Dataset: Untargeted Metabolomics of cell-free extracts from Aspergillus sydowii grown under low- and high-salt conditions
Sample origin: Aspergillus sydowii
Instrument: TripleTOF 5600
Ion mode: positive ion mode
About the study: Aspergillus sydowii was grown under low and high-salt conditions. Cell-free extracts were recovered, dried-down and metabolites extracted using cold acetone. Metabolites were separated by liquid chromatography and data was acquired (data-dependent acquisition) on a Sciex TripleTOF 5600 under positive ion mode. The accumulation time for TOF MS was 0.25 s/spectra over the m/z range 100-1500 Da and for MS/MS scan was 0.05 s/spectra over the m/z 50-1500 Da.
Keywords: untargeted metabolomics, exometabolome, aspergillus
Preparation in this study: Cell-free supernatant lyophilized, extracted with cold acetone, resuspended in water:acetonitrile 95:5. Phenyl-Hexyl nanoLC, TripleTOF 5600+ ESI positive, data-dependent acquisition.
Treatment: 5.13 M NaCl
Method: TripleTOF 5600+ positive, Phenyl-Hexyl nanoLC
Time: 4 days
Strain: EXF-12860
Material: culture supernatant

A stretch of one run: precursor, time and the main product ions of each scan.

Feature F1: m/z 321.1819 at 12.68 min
233.1263 = 100
214.1441 = 31
202.1073 = 23
275.1177 = 19
250.1560 = 13
143.0898 = 12
280.1166 = 12
275.1364 = 7
144.0987 = 7
216.1193 = 7
123.1166 = 6
184.1290 = 4
115.0416 = 4
182.1851 = 4
284.1751 = 4
242.1288 = 3

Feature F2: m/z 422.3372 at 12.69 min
211.1443 = 100
212.1475 = 96
182.1911 = 22

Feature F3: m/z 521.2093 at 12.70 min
475.1989 = 100
311.0692 = 81
267.0808 = 18
504.3111 = 10
493.2152 = 10
329.0794 = 4
133.0851 = 4

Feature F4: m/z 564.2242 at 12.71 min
477.2010 = 100
267.0647 = 27
313.0713 = 25
265.0490 = 12
354.0880 = 12
295.0934 = 10
251.0317 = 10
475.1844 = 9
353.0812 = 9
518.2033 = 8
296.0994 = 8
505.2300 = 5
506.2360 = 5
523.2016 = 4
476.2089 = 3
416.1333 = 3

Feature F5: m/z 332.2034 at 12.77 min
202.1056 = 100
332.2026 = 88
123.1191 = 51
304.8439 = 34
143.0942 = 32
314.1499 = 29
145.0540 = 27
184.1377 = 26
227.1396 = 24
314.1874 = 22
245.1604 = 21
314.2404 = 19
203.1126 = 18
314.1278 = 17
314.2700 = 16
213.8913 = 16
286.1755 = 14
238.1392 = 13
225.1328 = 12
217.8164 = 12
243.1442 = 12
215.1186 = 11

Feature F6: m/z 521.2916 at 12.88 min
485.3159 = 100
521.2970 = 22
391.7457 = 13
283.0513 = 12
216.1260 = 12
417.0396 = 11
202.1068 = 10
284.1905 = 9
450.2878 = 8
284.6877 = 7
281.0584 = 6
486.2876 = 6
328.9627 = 6
383.2524 = 5
291.1953 = 5
449.3495 = 5
285.1875 = 5
123.1171 = 5
414.2446 = 4
413.7387 = 4
260.1133 = 4
282.0558 = 3

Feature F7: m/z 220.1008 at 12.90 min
205.1603 = 100
150.0581 = 58
220.1037 = 43
172.0965 = 29
174.0938 = 18
104.0532 = 16
202.0946 = 9
156.1042 = 6
126.0945 = 6
133.0293 = 5
204.1579 = 5
202.0149 = 4

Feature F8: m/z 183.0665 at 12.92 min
141.9581 = 100
155.0690 = 35
155.0478 = 33
137.9654 = 26
97.9696 = 23
127.0171 = 22
123.0457 = 20
98.9847 = 15
105.0355 = 12
165.0907 = 7
141.9354 = 7
138.9676 = 6
137.0513 = 6
159.9686 = 6
80.9943 = 5
140.9645 = 5
140.0492 = 4
113.9633 = 4
142.0403 = 3
84.9368 = 3
137.0950 = 3
141.9975 = 3

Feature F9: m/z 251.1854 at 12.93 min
251.1821 = 100
139.0388 = 69
149.0223 = 22
233.1318 = 20
201.1351 = 20
121.0291 = 16
233.1459 = 15
59.0519 = 12
177.0563 = 12
209.0788 = 11
142.1221 = 8
205.0829 = 8
163.0829 = 7
175.1329 = 7
117.0911 = 7
209.9631 = 6
233.1777 = 6
215.1413 = 5
233.2317 = 5
232.9389 = 4
175.1169 = 4
75.0255 = 3

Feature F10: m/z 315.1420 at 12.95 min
315.1384 = 100
133.0648 = 70
269.1171 = 22
202.1127 = 19
223.0593 = 18
285.1861 = 17
193.1318 = 16
297.1308 = 16
156.1357 = 10
147.0639 = 8
145.0488 = 8
245.1512 = 8
129.0537 = 8
143.0930 = 8
209.1535 = 7
269.0670 = 7
184.1300 = 7
165.0783 = 6
297.0440 = 6
123.1184 = 6
257.0543 = 5
207.0386 = 5

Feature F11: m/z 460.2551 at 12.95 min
460.2562 = 100
360.1682 = 40
320.1364 = 11
159.0635 = 4
404.1898 = 2

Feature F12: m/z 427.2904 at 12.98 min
216.1236 = 100
202.1075 = 67
355.8932 = 65
250.1550 = 62
416.2279 = 42
356.2285 = 39
284.6856 = 35
391.7462 = 29
123.1167 = 27
284.1871 = 25
143.0949 = 24
285.1849 = 22
184.1342 = 17
384.7385 = 14
159.0651 = 13
291.1962 = 13
324.2179 = 13
298.2023 = 12
245.1499 = 12
392.2469 = 9
284.8544 = 8
341.2470 = 8

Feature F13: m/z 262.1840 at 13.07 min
262.1816 = 100
193.1399 = 53
202.1079 = 46
228.8197 = 46
245.1472 = 43
142.1231 = 42
143.0936 = 33
123.1194 = 30
246.1375 = 28
204.0075 = 28
158.9681 = 23
216.1189 = 21
198.1296 = 20
221.1603 = 16
243.1517 = 13
203.1184 = 12
228.1349 = 12
221.0151 = 12
123.0803 = 12
202.1183 = 11
165.1076 = 11
67.0539 = 10

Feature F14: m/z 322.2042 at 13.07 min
202.1050 = 100
216.1274 = 91
234.0175 = 81
123.1161 = 62
188.9854 = 61
245.1479 = 49
143.0946 = 46
124.1169 = 33
158.9768 = 32
246.1343 = 26
227.1449 = 25
145.0510 = 25
265.1594 = 25
304.1508 = 23
123.1261 = 21
289.1891 = 21
81.0713 = 20
250.1504 = 19
285.1841 = 17
160.9944 = 15
184.1339 = 15
203.1098 = 14

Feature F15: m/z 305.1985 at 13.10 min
202.1058 = 100
216.1239 = 58
123.1156 = 52
143.0949 = 44
145.0497 = 31
217.1546 = 28
243.1500 = 28
245.1430 = 27
184.1353 = 21
284.1808 = 17
284.6923 = 17
256.8257 = 15
250.1463 = 13
245.1532 = 12
81.0697 = 12
228.1170 = 12
203.1130 = 12
190.1246 = 11
208.8200 = 11
227.1490 = 11
189.1294 = 10
242.1328 = 10

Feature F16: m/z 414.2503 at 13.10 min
414.2520 = 100
200.1315 = 28
216.1230 = 24
176.0866 = 6
123.1169 = 5
143.0702 = 2
266.9913 = 1
160.1075 = 1
159.0702 = 1
226.1397 = 1
298.1876 = 1

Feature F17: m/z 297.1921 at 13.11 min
281.0517 = 100
202.1083 = 27
123.1161 = 14
145.0483 = 8
143.0947 = 8
243.1487 = 7
245.1487 = 6
265.0185 = 6
284.1938 = 6
250.1604 = 5
279.1606 = 4
184.1318 = 4
286.1642 = 4
190.1258 = 4
203.1148 = 4
216.1227 = 4
227.1378 = 3
284.6874 = 3
279.1101 = 3
261.1486 = 3
217.8275 = 3
162.0731 = 3

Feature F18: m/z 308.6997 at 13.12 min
202.1107 = 100
216.1241 = 37
123.1161 = 23
120.0573 = 15
143.0939 = 15
250.1587 = 13
245.1471 = 12
227.1382 = 10
184.1318 = 8
159.0645 = 7
145.0497 = 7
243.1483 = 7
217.1220 = 6
81.0716 = 6
190.1232 = 5
284.1839 = 5
271.1782 = 4
291.1924 = 4
272.8748 = 4
268.0564 = 3
203.1068 = 3
298.1999 = 3

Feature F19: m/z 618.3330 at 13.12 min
582.3817 = 100
601.3088 = 27
216.1224 = 6
166.1583 = 5
365.0644 = 5
133.0855 = 5
177.1125 = 4
368.2700 = 4
367.2635 = 4
155.0716 = 3
363.1644 = 3
368.2563 = 3
103.0382 = 3

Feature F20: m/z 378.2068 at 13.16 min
378.2051 = 100
120.0578 = 18
159.0650 = 11
123.1159 = 3
213.1623 = 3
185.1681 = 2
360.1782 = 2
202.1375 = 1
219.1557 = 1
143.0939 = 1
279.1633 = 1
247.1410 = 1
202.1097 = 1
185.1400 = 1
184.1393 = 1
80.0257 = 1

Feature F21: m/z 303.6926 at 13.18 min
202.1077 = 100
143.0956 = 46
267.1695 = 45
216.1218 = 43
286.1651 = 43
246.1580 = 39
250.1540 = 38
245.1528 = 36
243.1483 = 35
123.1159 = 35
190.1252 = 33
203.1108 = 27
261.8346 = 24
184.1353 = 23
213.8932 = 21
284.1915 = 21
145.0466 = 21
213.1549 = 18
185.1669 = 16
227.1388 = 16
267.9070 = 15
159.0605 = 15

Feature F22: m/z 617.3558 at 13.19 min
581.3833 = 100
617.3525 = 23
367.2619 = 11
216.1280 = 7
403.2368 = 4
298.2004 = 3
166.1599 = 3

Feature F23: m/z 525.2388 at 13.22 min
479.2295 = 100
313.0858 = 36
507.1839 = 10
497.2342 = 6
269.0999 = 5
484.2527 = 5
451.2509 = 4
295.0810 = 3

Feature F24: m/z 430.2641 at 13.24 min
413.2408 = 100
286.2014 = 37
87.0449 = 34
202.1129 = 25
240.1982 = 20
342.0312 = 17
177.1126 = 15
133.0874 = 13
89.0611 = 11
219.1159 = 10
199.1045 = 9
412.0836 = 8
412.1724 = 8
213.1577 = 7
327.2020 = 7
323.1727 = 7
286.2288 = 6
284.1939 = 6
279.1363 = 6
245.1369 = 6
412.2377 = 6
221.1445 = 6

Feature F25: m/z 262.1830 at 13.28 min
262.1837 = 100
193.1404 = 63
245.1322 = 40
228.8211 = 40
227.1259 = 36
202.1061 = 35
142.1224 = 30
123.1181 = 26
204.0179 = 25
204.0020 = 20
198.1208 = 20
219.1265 = 19
216.0497 = 17
232.0385 = 17
244.0981 = 16
158.9713 = 16
216.1050 = 14
233.2038 = 13
244.1078 = 11
174.0173 = 11
159.9794 = 11
158.0023 = 11

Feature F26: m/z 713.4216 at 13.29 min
713.4227 = 100
216.1225 = 42
298.2011 = 27
499.2991 = 27
166.1584 = 3
581.3817 = 3
242.1380 = 2
285.1764 = 2
324.2134 = 2
123.1165 = 2
367.2537 = 2
159.0674 = 2
245.1559 = 1

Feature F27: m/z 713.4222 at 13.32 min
713.4224 = 100
216.1235 = 30
499.3037 = 27
298.2024 = 25
285.1829 = 2
459.2802 = 2
123.1174 = 2
581.3804 = 2
367.2597 = 2
416.2187 = 1
159.0634 = 1
202.1066 = 1
525.3101 = 1
245.1514 = 1
166.1573 = 1
538.3278 = 1

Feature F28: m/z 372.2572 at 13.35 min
158.1175 = 100
356.0703 = 71
267.9993 = 28
266.9987 = 12
123.1168 = 10
73.0485 = 4
101.0604 = 4
184.1333 = 4
240.1940 = 3

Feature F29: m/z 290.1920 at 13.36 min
290.1952 = 100
188.1299 = 54
245.1269 = 17
272.1803 = 13
245.1416 = 13
188.1685 = 11
202.1032 = 11
254.1771 = 10
258.1792 = 8
230.1825 = 7
128.1035 = 6
123.1192 = 5
170.1152 = 5
230.1682 = 4
143.0950 = 3
254.1903 = 3
145.0483 = 2
124.1189 = 2
186.9963 = 2
184.1308 = 2

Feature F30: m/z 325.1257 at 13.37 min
195.0632 = 100
307.1144 = 63
267.1113 = 52
147.0606 = 18
307.1972 = 12
202.1148 = 11
145.0454 = 10
143.0954 = 8
289.0924 = 8
227.1313 = 7
202.1032 = 6
284.1984 = 5
279.0212 = 4
157.0405 = 4
289.0508 = 3
289.0772 = 3
279.1608 = 3

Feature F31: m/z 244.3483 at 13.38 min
153.0624 = 100
198.1179 = 94
157.0352 = 69
226.1289 = 62
198.0508 = 60
216.1238 = 40
202.1931 = 39
209.1236 = 30
233.7783 = 21
229.0694 = 21
202.9984 = 20
71.0940 = 17
129.0521 = 8

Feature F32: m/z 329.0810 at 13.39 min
283.0760 = 100
329.0822 = 51
301.0863 = 6
202.1084 = 5
271.2696 = 3

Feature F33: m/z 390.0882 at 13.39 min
300.0498 = 100
344.0510 = 88
173.1197 = 52
201.1142 = 48
303.0485 = 46
349.0562 = 46
226.0051 = 34
286.0392 = 33
321.0573 = 26
314.0434 = 25
301.0403 = 24
299.0544 = 23
298.0540 = 21
211.9889 = 21
345.0554 = 20
305.0561 = 19
332.0503 = 19
314.0190 = 18
252.9875 = 17
268.1008 = 17
304.0557 = 13
301.0601 = 13

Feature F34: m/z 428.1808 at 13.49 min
235.1099 = 100
216.1234 = 20
263.1024 = 17
120.0796 = 16
228.1219 = 16
123.1118 = 10
202.1127 = 10
166.0918 = 8
302.1895 = 7
346.1519 = 7
291.6964 = 7
166.0812 = 7
130.0623 = 5
324.2287 = 5
175.0785 = 5
245.1004 = 5
382.0828 = 5
382.1517 = 5
284.6944 = 5
360.1970 = 5
341.2540 = 4
217.0951 = 4

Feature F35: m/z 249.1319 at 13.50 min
249.1316 = 100
207.0848 = 73
231.1145 = 31
231.1291 = 30
157.1003 = 25
75.0283 = 23
232.1194 = 22
161.0979 = 14
167.1047 = 11
137.0703 = 6
129.0783 = 6
125.1006 = 6
201.1001 = 5
184.1130 = 5
129.0652 = 5
173.0689 = 5
141.0926 = 4
137.0566 = 4
214.1159 = 4
93.0693 = 4
208.0263 = 4
191.1379 = 3

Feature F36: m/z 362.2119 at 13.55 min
362.2171 = 100
236.1331 = 80
202.1063 = 32
345.1517 = 32
344.1620 = 24
321.0643 = 22
133.0850 = 22
283.1816 = 22
199.1082 = 21
145.0456 = 21
103.0429 = 20
218.1250 = 19
326.2284 = 19
219.1215 = 18
87.0446 = 17
326.2432 = 17
273.1646 = 15
123.1157 = 14
241.1393 = 14
228.0624 = 14
284.1960 = 12
276.0637 = 12

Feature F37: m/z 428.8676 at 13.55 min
241.0354 = 100
341.0218 = 96
236.1101 = 61
411.1309 = 59
369.1088 = 41
202.1083 = 39
341.0026 = 20
243.0162 = 19
264.0992 = 15
241.0703 = 14
411.1101 = 12
411.2989 = 12
285.1839 = 10

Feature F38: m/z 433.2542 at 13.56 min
433.2529 = 100
217.1270 = 16
218.1283 = 16
216.1234 = 14
415.1305 = 13
219.1314 = 10
245.0347 = 7
430.2473 = 7
227.0260 = 3
123.1155 = 3
396.9543 = 2
178.0927 = 2
396.9868 = 2
124.1209 = 2
177.0906 = 2
301.2123 = 2
161.0717 = 2
156.9789 = 2
242.1403 = 1
350.9532 = 1
159.0667 = 1
125.1266 = 1

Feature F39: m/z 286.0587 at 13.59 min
245.0323 = 100
227.0196 = 37
286.0601 = 15
158.9950 = 15
156.9800 = 12
263.0428 = 10
268.1144 = 9
170.9948 = 6
226.0575 = 4

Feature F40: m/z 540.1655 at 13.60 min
406.0960 = 100
302.0452 = 63
260.0365 = 46
298.0500 = 15
540.1700 = 14
284.0341 = 13
346.0674 = 11
388.0818 = 9
328.0544 = 9
242.0267 = 9
326.0479 = 8
243.0351 = 8
352.0681 = 8
303.0509 = 8
340.0592 = 6
272.0406 = 5
286.0516 = 4
310.0625 = 4
224.0155 = 3
378.1130 = 3
312.0719 = 3

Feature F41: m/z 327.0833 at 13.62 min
245.0341 = 100
286.0599 = 63
327.0836 = 48
281.0581 = 28
227.0248 = 24
156.9814 = 16
158.9941 = 14
233.0335 = 10
251.0026 = 9
240.0209 = 8
286.0847 = 7
202.1112 = 7
174.9901 = 6
309.1399 = 6
268.0386 = 5
263.0406 = 5
143.0959 = 4
302.2047 = 4
281.0092 = 4
245.1622 = 4
170.9980 = 3
184.1407 = 3

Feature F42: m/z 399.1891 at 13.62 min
399.1884 = 100
381.1772 = 34
211.0906 = 26
193.0725 = 4
229.0905 = 1

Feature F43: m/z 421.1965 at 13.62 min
383.1683 = 100
401.1764 = 89
233.0788 = 15
337.1583 = 4
359.1285 = 4

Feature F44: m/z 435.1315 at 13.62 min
435.1329 = 100
417.1252 = 60
247.0295 = 46
229.0205 = 13
417.1013 = 10
418.1988 = 7
265.0486 = 5
160.9891 = 5
172.9858 = 5
399.0885 = 4
398.9744 = 3
213.0669 = 3
158.9747 = 3
246.0272 = 2

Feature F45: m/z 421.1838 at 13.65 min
383.1664 = 100
401.1766 = 90
233.0770 = 10

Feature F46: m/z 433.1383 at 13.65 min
433.1348 = 100
415.1243 = 90
245.0315 = 86
227.0240 = 27
396.9688 = 19
243.0244 = 9
156.9787 = 9
158.9923 = 8
415.1570 = 7
170.9959 = 4
197.1277 = 3
245.1443 = 3
263.0350 = 3
262.0434 = 3
245.1213 = 3
243.0561 = 3
430.2439 = 3

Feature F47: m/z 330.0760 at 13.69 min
330.0773 = 100
288.0674 = 49
284.0434 = 46
198.0311 = 35
243.0358 = 32
242.0356 = 24
202.1116 = 23
224.0175 = 18
248.0292 = 15
214.0294 = 13
272.2671 = 12
284.0755 = 11
258.1271 = 11
284.0003 = 10
312.1712 = 9
196.0147 = 9
242.0598 = 9
292.0449 = 8
257.0422 = 8
242.0206 = 7
302.1873 = 7
289.0599 = 7

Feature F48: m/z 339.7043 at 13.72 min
202.1086 = 100
216.1217 = 57
123.1160 = 55
143.0950 = 50
250.1540 = 32
245.1506 = 29
124.1142 = 25
145.0508 = 25
243.1463 = 23
267.1684 = 19
261.8365 = 17
203.1081 = 15
227.1374 = 14
217.1244 = 14
228.1241 = 14
213.8924 = 14
324.2158 = 13
159.0656 = 13
156.1040 = 13
305.6916 = 13
320.6993 = 12
246.1460 = 12

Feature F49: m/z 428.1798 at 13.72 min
235.1078 = 100
263.1028 = 33
120.0794 = 11
166.0865 = 9
387.1887 = 8
428.1810 = 7
218.0782 = 6
313.1634 = 6
202.1031 = 5
189.1049 = 4
217.0952 = 4

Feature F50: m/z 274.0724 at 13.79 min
257.1424 = 100
231.0310 = 82
239.1261 = 67
193.1182 = 60
125.1274 = 42
202.1060 = 35
228.1435 = 33
256.1468 = 26
256.1693 = 26
233.0550 = 25
211.1257 = 24
193.1434 = 23
123.1172 = 21
198.0337 = 15
272.0502 = 9
133.1060 = 6

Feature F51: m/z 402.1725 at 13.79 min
402.1714 = 100
228.0445 = 36
210.0289 = 15
228.0619 = 12
384.1538 = 10
230.0599 = 10
246.0604 = 9
202.1054 = 7
331.1743 = 6
391.1878 = 6
228.1305 = 6
372.1525 = 6
143.0946 = 5
281.0583 = 5
372.1695 = 5
198.0263 = 5
384.7333 = 5
177.1124 = 5
301.0613 = 5
356.1732 = 4
349.1838 = 4
343.0601 = 4

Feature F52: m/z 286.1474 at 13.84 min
286.1436 = 100
130.0648 = 23
131.0673 = 16
132.0723 = 11
268.1215 = 8
226.0555 = 7
198.1293 = 3
133.0825 = 3
227.0297 = 2
245.0313 = 2
268.1927 = 2
172.0670 = 2
134.0887 = 2
208.1513 = 2
171.0652 = 2
157.0861 = 1
212.8559 = 1
155.0699 = 1
250.1602 = 1
245.1528 = 1
202.1118 = 1
199.0047 = 1

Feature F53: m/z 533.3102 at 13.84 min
202.1106 = 100
207.0312 = 76
102.0897 = 18

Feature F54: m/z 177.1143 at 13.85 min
89.0618 = 100
61.0310 = 31
159.1167 = 4

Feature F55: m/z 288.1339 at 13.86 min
195.0761 = 100
288.1350 = 58
202.1071 = 22
175.1154 = 19
202.1152 = 17
271.2029 = 13
153.0641 = 12
174.0567 = 9
203.1146 = 8
123.1155 = 8
245.1466 = 8
271.1677 = 7
125.0725 = 6
81.0692 = 5
214.0209 = 5
247.0345 = 4
243.1500 = 4
227.1483 = 4
216.1288 = 4
195.1012 = 3
84.0821 = 3

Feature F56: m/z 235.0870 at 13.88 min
235.0877 = 100
217.1949 = 8
189.9857 = 2
207.0872 = 2
175.1485 = 2
188.9826 = 1
179.1128 = 1
177.1645 = 1
191.1776 = 1
217.0535 = 1
161.9868 = 1
161.1356 = 1
206.0814 = 1
123.1201 = 1
158.9726 = 1
179.0724 = 1
217.1188 = 1
218.1001 = 1
189.1255 = 1
123.0417 = 1
175.1156 = 1
109.1021 = 1

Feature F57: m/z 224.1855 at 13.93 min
207.1643 = 100
182.9634 = 61
151.0956 = 44
145.1216 = 31
183.0498 = 23
133.0831 = 23
141.9612 = 19
138.9732 = 18
208.0309 = 16
137.9680 = 13
182.9990 = 12
178.1174 = 10
149.0265 = 9
141.9339 = 9
89.0589 = 6
207.1156 = 5
89.0668 = 5
162.0388 = 5
208.0400 = 4

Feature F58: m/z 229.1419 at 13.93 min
212.1651 = 100
194.1546 = 27
187.9875 = 11
166.1632 = 9
184.1717 = 6
183.0469 = 5
159.9586 = 5
183.0270 = 4
183.0739 = 4
149.1317 = 4
151.0371 = 4
211.1310 = 4
155.1131 = 4
167.1450 = 4

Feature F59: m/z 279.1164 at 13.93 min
231.1144 = 100
149.0238 = 71
205.0855 = 7
203.1169 = 6

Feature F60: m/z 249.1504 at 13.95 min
207.0838 = 100
231.1246 = 31
157.1009 = 27
221.1550 = 23
75.0278 = 10
121.0846 = 8
122.0891 = 8
176.1311 = 8
203.1422 = 7
129.0733 = 6
120.0804 = 6
220.1591 = 5
231.2048 = 4
176.1411 = 4
91.0575 = 4
147.1193 = 3

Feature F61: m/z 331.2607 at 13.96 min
331.2587 = 100
285.0909 = 25
270.2049 = 8
88.0761 = 7
313.2466 = 6
226.1757 = 3
313.2607 = 2
202.1068 = 2
123.1243 = 2
208.1861 = 1
313.2266 = 1

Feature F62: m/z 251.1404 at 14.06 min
233.1364 = 100
139.0392 = 91
149.0229 = 29
121.0292 = 27
205.1337 = 23
209.0792 = 19
205.0424 = 11
205.0920 = 9
75.0287 = 8
223.1698 = 8
129.0730 = 6
157.0972 = 6
177.0577 = 6
157.1064 = 6
159.1185 = 6
215.1949 = 6
177.0892 = 6
187.1312 = 5
233.1896 = 5
215.1431 = 5
209.0563 = 5
186.9711 = 4

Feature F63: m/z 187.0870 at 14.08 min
187.0861 = 100
141.9584 = 30
128.9513 = 16
145.9553 = 15
140.9881 = 5
98.9746 = 5
117.9591 = 5
171.9705 = 4
158.9714 = 4
171.0804 = 3
116.9512 = 3
141.0941 = 3
155.1069 = 3
113.9656 = 3
101.9669 = 3
97.9705 = 3
169.1246 = 2
146.0623 = 2
140.9629 = 2
127.0269 = 2
169.0868 = 2
102.9502 = 1
